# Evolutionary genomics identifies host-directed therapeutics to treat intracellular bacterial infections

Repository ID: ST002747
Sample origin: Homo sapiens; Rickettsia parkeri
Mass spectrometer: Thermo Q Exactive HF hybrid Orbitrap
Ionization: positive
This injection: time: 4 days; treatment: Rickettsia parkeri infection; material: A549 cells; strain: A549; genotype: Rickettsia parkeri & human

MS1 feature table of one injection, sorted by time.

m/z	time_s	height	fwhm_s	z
261.144	386	2.0e6	3	1
100.076	386	1.9e6	4	-
522.283	386	4.9e5	5	1
106.086	386	1.3e6	11	1
104.082	386	3.2e5	3	-
625.334	386	2.3e5	4	-
640.345	387	2.5e6	4	1
623.319	387	1.7e6	4	1
90.055	387	8.2e5	3	-
86.060	387	7.1e5	9	-
191.103	387	5.6e5	6	-
471.354	387	3.7e5	2	-
548.297	387	3.5e5	8	1
605.308	387	3.2e5	3	1
309.138	387	2.8e5	4	-
236.175	387	2.5e5	2	-
291.101	387	2.2e6	6	1
141.113	387	9.4e5	20	1
136.062	387	8.7e5	17	-
363.289	387	8.5e5	4	1
114.066	387	4.8e5	18	-
603.353	387	4.3e5	4	1
331.198	387	3.5e5	6	-
104.071	387	3.3e5	5	-
152.060	387	3.2e5	2	1
103.087	387	2.9e5	6	-
639.333	387	2.8e5	4	-
221.113	387	2.8e5	7	-
337.142	387	2.5e5	13	-
147.076	388	3.8e5	5	-
512.334	388	2.8e5	3	-
104.082	388	4.2e5	2	-
77.039	388	3.3e5	2	-
214.074	388	2.6e5	14	-
496.267	388	2.5e6	4	1
93.074	388	6.6e5	12	-
61.040	388	6.1e5	9	-
153.054	388	3.7e5	6	-
245.186	388	2.6e5	3	-
638.330	389	9.8e5	4	-
